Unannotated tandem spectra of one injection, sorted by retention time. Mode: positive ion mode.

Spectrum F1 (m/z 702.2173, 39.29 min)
   Product m/z      rel. int.
      149.0450              6
      223.0625             35
      224.0639             10
      226.9507             12
      281.0502             13
      285.0085              7
      297.0813             16
      299.0613             21
      300.0608              6
      341.0165             11
      355.0692            100
      356.0692             31
      357.0667             21
      359.0275             24
      360.0273              6
      371.1002             43
      372.1004             13
      373.0950              6
      429.0868             30
      430.0876             17
      431.0856              7
      445.1182              8

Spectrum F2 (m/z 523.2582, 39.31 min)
   Product m/z      rel. int.
      521.3468              1
      523.2562            100

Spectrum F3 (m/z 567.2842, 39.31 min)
   Product m/z      rel. int.
      158.9647             17
      226.9519             41
      227.9519              3
      294.9407              2
      325.9474              1
      362.9275              1
      429.2477              1
      565.2635              2
      567.2814            100

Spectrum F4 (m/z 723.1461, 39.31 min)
   Product m/z      rel. int.
      158.9641              7
      226.9508             27
      227.9506             10
      255.1633              6
      265.9610              8
      294.9306              7
      315.0055              6
      317.0097              6
      317.2151              7
      339.3543              7
      355.0781              7
      362.9231              4
      406.9006              7
      406.9447              7
      525.2475              8
      720.4142              6
      721.5280              6
      723.1422            100

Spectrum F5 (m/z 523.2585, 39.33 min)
   Product m/z      rel. int.
      522.5998              2
      523.2587            100
      523.6000              1

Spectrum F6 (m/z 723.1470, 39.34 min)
   Product m/z      rel. int.
      106.9521              7
      129.9895              8
      141.1652              7
      158.9642             14
      184.0738              7
      201.1263              8
      221.0842              7
      226.9541             10
      242.9242              7
      244.9288              7
      265.9677              7
      270.9787              9
      312.0375              6
      362.9202              5
      404.9253              5
      409.1677              7
      438.3274              7
      454.1837              7
      709.2796              7
      721.3339              7
      721.5181              8
      723.1469            100

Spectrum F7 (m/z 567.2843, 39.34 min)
   Product m/z      rel. int.
       90.9771              4
      158.9644             62
      226.9524            100
      227.9577              3
      294.9400              6
      299.1746              3
      565.3768              5
      567.2846             92

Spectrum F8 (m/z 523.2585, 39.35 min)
   Product m/z      rel. int.
      522.5994              1
      523.2568            100
      523.5990              1

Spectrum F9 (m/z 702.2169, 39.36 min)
   Product m/z      rel. int.
      223.0637             45
      224.0641             12
      225.0580              8
      226.9518             27
      281.0533             13
      285.0112              7
      297.0825             24
      299.0638             33
      300.0641              7
      341.0175             12
      355.0719            100
      356.0718             38
      357.0695             19
      359.0297             31
      362.9267              7
      371.1029             49
      372.1033             14
      373.0992             10
      429.0903             35
      430.0912             21
      431.0868              8
      445.1220              8

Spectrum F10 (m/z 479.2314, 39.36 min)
   Product m/z      rel. int.
      144.0619              1
      147.0485              1
      149.0518              1
      223.0672              2
      267.0044              1
      281.0519              1
      283.0401              1
      299.0628              2
      300.0707              2
      355.0713              1
      411.2368              1
      445.7007              1
      457.3153              1
      476.3545              1
      477.3202              2
      479.2307            100

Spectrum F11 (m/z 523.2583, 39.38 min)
   Product m/z      rel. int.
      521.2546              1
      521.3477              1
      523.2554            100

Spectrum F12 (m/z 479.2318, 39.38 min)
   Product m/z      rel. int.
      111.0450              1
      207.0292              1
      223.0641              2
      224.0576              1
      225.0392              1
      225.0654              1
      227.0176              1
      227.0416              1
      228.0247              1
      235.0690              1
      241.0946              1
      247.9036              1
      266.9952              1
      281.0510              1
      299.0594              2
      343.2164              1
      389.1645              1
      445.7957              1
      460.3762              1
      476.3339              1
      477.3282              1
      479.2294            100

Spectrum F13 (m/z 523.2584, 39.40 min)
   Product m/z      rel. int.
      522.3574              1
      522.5928              4
      523.2546            100
      523.3564              1
      523.5994              1

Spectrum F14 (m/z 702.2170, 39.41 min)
   Product m/z      rel. int.
      149.0437              7
      223.0637             35
      224.0631              8
      226.9512             36
      281.0503             11
      285.0091              8
      297.0817             17
      299.0619             24
      300.0640              8
      341.0170             10
      355.0699            100
      356.0700             26
      357.0668             21
      359.0280             23
      360.0276              7
      362.9254              7
      371.1003             40
      372.1008             15
      373.0965              9
      429.0876             38
      430.0875             12
      445.1194             10

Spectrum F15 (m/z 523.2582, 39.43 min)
   Product m/z      rel. int.
      113.1331              1
      139.0694              1
      167.0549              1
      177.0907              1
      224.0876              1
      437.2257              1
      478.8341              1
      521.2187              1
      521.3370              1
      523.2533            100

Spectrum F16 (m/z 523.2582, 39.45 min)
   Product m/z      rel. int.
      181.0212              1
      208.9609              1
      223.0954              1
      226.9445              1
      399.1884              1
      416.0405              1
      520.3044              1
      521.2142              2
      521.2525              3
      521.3528              2
      523.2559            100

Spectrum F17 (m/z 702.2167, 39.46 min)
   Product m/z      rel. int.
      158.9639             11
      223.0639             46
      224.0656              9
      226.9517             51
      281.0517             16
      297.0826             17
      299.0620             25
      300.0643             11
      341.0189              9
      355.0715            100
      356.0717             33
      357.0692             25
      359.0303             31
      360.0271              8
      362.9282             10
      371.1012             37
      372.1036             16
      373.0927              9
      429.0897             35
      430.0924             11
      431.0891              8
      445.1229              8

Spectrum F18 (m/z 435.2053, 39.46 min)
   Product m/z      rel. int.
      142.1184              3
      155.0659              3
      197.9769              3
      221.0585              4
      291.2407              3
      367.1999              3
      367.2491              4
      419.0919              3
      432.3143              4
      433.2054              3
      433.2867              6
      435.2039            100

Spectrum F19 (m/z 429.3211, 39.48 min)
   Product m/z      rel. int.
       90.9764              1
      103.0154              1
      121.0371              1
      134.0876              1
      138.9805              1
      145.0655              1
      147.0443              1
      158.9637             14
      189.0181              1
      226.9512              3
      233.1188              1
      234.1248              1
      359.0162              1
      429.3187            100

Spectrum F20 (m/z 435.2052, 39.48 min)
   Product m/z      rel. int.
      146.0731              2
      146.9853              2
      158.9634              3
      297.2293              2
      367.2363              2
      393.2961              2
      432.3194              2
      433.2092              3
      433.2934              6
      435.2032            100

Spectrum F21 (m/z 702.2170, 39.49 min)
   Product m/z      rel. int.
      223.0636             50
      226.9513             61
      281.0490             15
      285.0108             11
      294.9384             11
      297.0826             17
      298.0844             10
      299.0615             30
      300.0638             11
      341.0191             11
      355.0700            100
      356.0699             37
      357.0700             19
      359.0276             37
      362.9275             11
      371.1017             42
      372.1028             20
      373.0930             12
      429.0895             30
      430.0892             11
      431.0900             10
      445.1175             11

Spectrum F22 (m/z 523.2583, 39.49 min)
   Product m/z      rel. int.
      178.0926              4
      214.0034              4
      267.1219              4
      270.2443              4
      288.1130              4
      298.9183              4
      399.1718              4
      423.8018              4
      520.3006              3
      520.3547              4
      520.4182              4
      520.5770              4
      521.2148              4
      521.2916              3
      521.3492              5
      523.2531            100

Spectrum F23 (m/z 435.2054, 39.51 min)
   Product m/z      rel. int.
      149.0220              2
      161.0196              2
      184.8879              2
      214.1428              3
      322.1524              2
      365.1328              3
      366.2871              3
      393.3039              2
      433.2070              3
      433.2950              2
      435.2020            100

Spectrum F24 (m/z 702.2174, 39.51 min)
   Product m/z      rel. int.
      158.9633              9
      223.0632             31
      224.0645             10
      226.9515             63
      281.0494             14
      285.0087             11
      297.0827             12
      299.0606             25
      300.0647              8
      341.0169             12
      355.0692            100
      356.0714             33
      357.0671             14
      359.0294             25
      360.0282              9
      362.9276             16
      371.1013             38
      372.0987             13
      429.0883             32
      430.0883             12
      431.0854              8
      445.1192              9

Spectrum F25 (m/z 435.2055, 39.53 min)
   Product m/z      rel. int.
      103.0194              2
      115.0736              2
      141.1195              3
      162.0179              2
      254.1949              2
      301.2122              2
      327.0894              2
      366.2813              2
      393.2900              3
      433.2137              3
      433.2848              5
      433.3125              5
      435.2022            100

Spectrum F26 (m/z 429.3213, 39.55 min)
   Product m/z      rel. int.
       90.9777              1
      101.0388              1
      145.0671              1
      147.0460              1
      158.9635             10
      175.0930              1
      185.1366              1
      191.0706              1
      221.0763              1
      226.9517              1
      227.9586              1
      239.0919              1
      274.0222              1
      311.2945              1
      322.2802              1
      357.3018              1
      359.2401              1
      407.2838              1
      427.3076              1
      429.3184            100

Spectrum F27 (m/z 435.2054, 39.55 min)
   Product m/z      rel. int.
      149.0241              2
      177.1063              2
      184.8804              1
      235.0316              2
      243.0739              2
      393.2987              2
      415.9370              2
      432.3329              3
      433.2113              2
      433.2878              3
      435.2023            100

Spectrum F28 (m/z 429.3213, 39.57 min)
   Product m/z      rel. int.
       90.9770              2
      135.0908              1
      137.1392              1
      150.0455              1
      158.9635             10
      159.9689              1
      160.9714              1
      191.0699              1
      226.9508              3
      233.1192              1
      273.0227              1
      291.8947              1
      311.2899              2
      343.2137              1
      427.2919              1
      429.3181            100

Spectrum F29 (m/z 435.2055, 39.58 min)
   Product m/z      rel. int.
      158.9695              2
      169.0990              2
      173.0809              2
      184.8906              4
      249.1819              2
      252.8869              2
      252.9786              2
      289.2069              2
      393.3064              2
      411.4602              2
      432.2778              2
      432.3216              5
      433.1958              1
      433.2576              2
      433.2878              5
      435.2017            100

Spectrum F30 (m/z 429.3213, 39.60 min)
   Product m/z      rel. int.
       90.9776              7
      133.0791              1
      147.0487              1
      158.9650             13
      159.9710              1
      221.0835              1
      226.9524              3
      233.1232              2
      267.0706              1
      301.1441              1
      309.2910              1
      350.3842              1
      427.3035              1
      429.3200            100

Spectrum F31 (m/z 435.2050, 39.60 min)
   Product m/z      rel. int.
      115.0750              3
      140.0142              3
      149.0225              3
      150.0706              3
      242.0873              4
      373.2677              3
      391.1804              3
      394.3074              3
      414.8087              3
      432.3259              3
      433.1986              5
      433.2559              3
      433.2919              6
      435.2048            100

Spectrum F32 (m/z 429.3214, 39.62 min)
   Product m/z      rel. int.
       90.9770              3
      158.9642             20
      207.1004              1
      226.9532              5
      309.0674              1
      321.1632              2
      359.2621              1
      361.0735              2
      427.2574              2
      427.2993              1
      429.3221            100

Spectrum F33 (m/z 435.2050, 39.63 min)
   Product m/z      rel. int.
      115.0775              6
      433.2043             16
      433.2933             15
      435.2057            100

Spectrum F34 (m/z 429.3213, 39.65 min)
   Product m/z      rel. int.
       90.9752              3
      103.0174              2
      125.0179              3
      138.9876              3
      158.9642             42
      169.1175              3
      176.9715              2
      193.0719              2
      226.9521              8
      254.1285              3
      293.1162              3
      297.2362              3
      301.8166              2
      309.2773              3
      311.2960              3
      312.2899              3
      329.2544              3
      343.2624              3
      390.2950              2
      427.3134              2
      429.3190            100

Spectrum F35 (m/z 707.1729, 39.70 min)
   Product m/z      rel. int.
      115.0730              2
      158.9614              6
      223.0644              3
      226.9528             11
      227.9542              8
      269.0015              2
      283.0540              3
      294.9408              6
      355.0754              6
      356.0727              4
      357.0729              6
      359.0311              5
      360.0271              3
      361.0354              3
      362.9396              4
      371.1030              2
      373.1037              4
      430.9222              4
      464.3459              2
      566.8791              2
      566.9264              3
      707.1719            100

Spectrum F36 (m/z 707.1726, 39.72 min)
   Product m/z      rel. int.
      158.9604              4
      167.0630              3
      223.0635              6
      226.9522             17
      227.9511              4
      228.9632              5
      241.0453              3
      301.0555              3
      356.0682              4
      357.0774              5
      359.0680              4
      361.0178              3
      362.9206              5
      372.0951              3
      393.3022              3
      421.2271              3
      437.2164              3
      498.9084              4
      641.4708              4
      703.1937              3
      705.5126              3
      707.1689            100

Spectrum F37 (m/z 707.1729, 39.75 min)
   Product m/z      rel. int.
      158.9643              5
      197.9785              4
      215.1474              6
      222.0885              4
      223.0657              4
      224.0664              6
      226.9523             11
      227.9534              5
      228.9556              5
      281.0580              4
      294.9355              9
      327.1927              4
      349.3222              4
      355.0728              7
      362.0229              4
      362.9260              6
      364.9377              6
      373.1027              5
      430.9108              5
      641.4865              5
      642.4819              4
      707.1691            100

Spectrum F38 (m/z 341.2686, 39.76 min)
   Product m/z      rel. int.
      102.0729              7
      116.1049              8
      135.0028              7
      341.2655            100

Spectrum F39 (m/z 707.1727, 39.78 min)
   Product m/z      rel. int.
      158.9620              8
      176.9372              4
      226.9505             16
      227.9558              7
      242.9327              4
      245.1557              4
      294.9395              4
      297.9801              4
      299.0623              4
      300.0691              4
      355.0282              4
      355.0662              5
      357.0610              5
      359.0258              4
      361.0367              4
      362.9244              6
      373.0706              4
      373.0975              8
      436.3946              5
      448.3090              4
      642.5305              4
      707.1651            100

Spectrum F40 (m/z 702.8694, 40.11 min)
   Product m/z      rel. int.
      158.9639             17
      226.9510            100
      227.9574              9
      294.9390             10
      355.0740              4
      357.0652              3
      361.0326              4
      362.9271             20
      430.9142             10
      659.3015              4

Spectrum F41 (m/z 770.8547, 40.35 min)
   Product m/z      rel. int.
      150.9326              3
      158.9622             25
      226.9499            100
      227.0321              4
      227.9523              8
      294.9375             33
      295.9430              5
      296.2783              4
      296.9906              3
      362.9251             56
      363.9421              4
      430.9084             29
      431.9037              4
      431.9472              5
      498.9025              7
      635.8858              4

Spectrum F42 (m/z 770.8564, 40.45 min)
   Product m/z      rel. int.
       90.9773              4
      158.9655             11
      226.9506            100
      227.9534              9
      294.9393             25
      362.9280             36
      363.9269              3
      430.9140             31
      431.9211              9
      498.9031              9
      566.8837              4
      623.0630              3

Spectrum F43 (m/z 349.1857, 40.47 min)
   Product m/z      rel. int.
      347.1620             10
      349.1851            100

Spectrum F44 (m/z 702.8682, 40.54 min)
   Product m/z      rel. int.
       90.9782              5
      158.9637             13
      226.9511            100
      227.9551              8
      294.9391             20
      355.0645              4
      362.9258             20
      430.9122              8
      431.9195              3

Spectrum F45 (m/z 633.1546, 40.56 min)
   Product m/z      rel. int.
      158.9655             22
      225.0413              3
      226.9515            100
      227.9557              6
      294.9388             10
      357.0645              4
      362.9288              6
      633.1498             60

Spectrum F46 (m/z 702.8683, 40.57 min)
   Product m/z      rel. int.
      158.9647             14
      226.9510            100
      227.9521              6
      294.9386             21
      362.9261             24
      363.9248              4
      430.9173              8
      498.9057              3
      659.2820              4

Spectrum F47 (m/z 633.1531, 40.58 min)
   Product m/z      rel. int.
      158.9635             37
      226.9518            100
      227.9532              3
      228.9555              4
      294.9388             16
      357.0672              5
      362.9278             11
      430.9142              4
      633.1470             67

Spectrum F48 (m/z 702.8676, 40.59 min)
   Product m/z      rel. int.
      158.9633             20
      226.9514            100
      227.9550              7
      228.9523              5
      294.9397             26
      362.9264             36
      430.9212              7
      431.9178              3
      432.9165              4
      659.2918              5

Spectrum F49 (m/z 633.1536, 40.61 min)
   Product m/z      rel. int.
       90.9754              4
      158.9642             21
      226.9509            100
      227.9548             10
      294.9388             15
      362.9250              8
      430.9151              4
      633.1475             74

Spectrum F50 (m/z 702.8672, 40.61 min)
   Product m/z      rel. int.
      158.9643             26
      226.9512            100
      227.9538              7
      228.9518              4
      294.9403             29
      355.0773              4
      362.9268             19
      363.9247              3
      371.0959              4
      430.9141              5
      498.9015              3

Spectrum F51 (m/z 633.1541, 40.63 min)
   Product m/z      rel. int.
      158.9630             19
      159.9667              3
      223.0602              6
      226.9506            100
      227.9525              3
      294.9405             10
      355.0702              3
      357.0652              4
      362.9261              8
      430.9088              4
      633.1476             67

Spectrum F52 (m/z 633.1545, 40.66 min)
   Product m/z      rel. int.
      158.9633             25
      226.9498            100
      227.9538              4
      294.9370             11
      357.0630              4
      362.9216              6
      430.9043              3
      633.1464             34

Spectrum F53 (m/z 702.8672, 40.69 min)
   Product m/z      rel. int.
      158.9621             12
      159.9657              4
      226.9509            100
      227.9536              4
      244.9492              3
      294.9373             15
      295.9365              3
      355.0773              5
      362.9264             26
      363.9289              4
      430.9092              9
      498.8924              4
      659.2772              3

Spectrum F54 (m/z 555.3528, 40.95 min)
   Product m/z      rel. int.
      169.0486             12
      211.1269             31
      212.1309             14
      226.9494              8
      239.1622              9
      253.1423              6
      282.9808              8
      311.2947              6
      357.1860             35
      358.1910              8
      385.2103              5
      386.2349              5
      409.2903             40
      410.2972             10
      411.2931              4
      453.2976              5
      487.2185              6
      487.3722              5
      552.6242              7
      553.4547              5
      555.3470            100

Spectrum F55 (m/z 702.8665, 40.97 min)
   Product m/z      rel. int.
      158.9636             15
      211.0976              3
      226.9499            100
      227.9517              3
      294.9380              8
      355.0711              3
      362.9249             34
      363.9313              3
      373.2269              3
      430.9123              9

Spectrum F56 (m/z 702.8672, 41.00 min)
   Product m/z      rel. int.
      158.9640             14
      226.9514            100
      227.9552              5
      228.9526              4
      294.9405             11
      355.0709              5
      362.9236             24
      430.9160              5
      431.9240              3
      498.9083              4

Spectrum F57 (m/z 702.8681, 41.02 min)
   Product m/z      rel. int.
      158.9641             14
      226.9517            100
      227.9532              4
      228.9561              4
      294.9389             13
      362.9285             22
      363.9303              3
      430.9158              5

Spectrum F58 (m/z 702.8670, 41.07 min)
   Product m/z      rel. int.
      158.9653             20
      226.9523            100
      227.9549             11
      294.9387             19
      295.9410              3
      362.9294             15
      363.9190              4
      430.9175              8

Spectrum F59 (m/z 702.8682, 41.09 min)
   Product m/z      rel. int.
      158.9657             17
      226.9516            100
      227.9543              3
      294.9395             17
      299.0643              4
      355.0723              5
      362.9292             19
      430.9111              8

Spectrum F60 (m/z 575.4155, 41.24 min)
   Product m/z      rel. int.
      151.9710              4
      156.1473              4
      158.9646              3
      226.9544              6
      238.9962              3
      243.9212              3
      299.1964              3
      300.2153              3
      306.8388              3
      309.2013              3
      333.1547              3
      362.9283              4
      373.2498              3
      434.8922              3
      437.2287              2
      463.1484              4
      522.4060              3
      573.3889              2
      573.5090              4
      575.4134            100

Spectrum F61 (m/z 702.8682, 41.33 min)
   Product m/z      rel. int.
      158.9640             13
      226.9507            100
      227.9551              3
      294.9362             22
      295.9382              3
      362.9270             15
      363.9295              3
      430.9116              7

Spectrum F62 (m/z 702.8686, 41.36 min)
   Product m/z      rel. int.
      158.9627             20
      226.9503            100
      227.9552              7
      228.9591              4
      294.9383             12
      362.9264             26
      363.9195              4
      430.9146              6

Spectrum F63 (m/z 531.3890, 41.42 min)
   Product m/z      rel. int.
      135.0017              1
      158.9651              1
      193.0491              2
      209.0465              3
      226.9509              4
      259.0902              2
      293.1371              2
      381.2450              1
      393.2128              3
      393.2849              1
      405.2078              2
      455.3583              1
      529.3682              4
      529.5443              1
      531.3840            100

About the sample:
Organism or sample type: Pseudomonas aeruginosa
Acquired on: maXis
Preparation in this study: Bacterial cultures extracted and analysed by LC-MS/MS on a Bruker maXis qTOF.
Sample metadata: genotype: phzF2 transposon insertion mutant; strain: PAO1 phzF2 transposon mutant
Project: Paeruginosa PAO1 - PhzF2 metabolomics
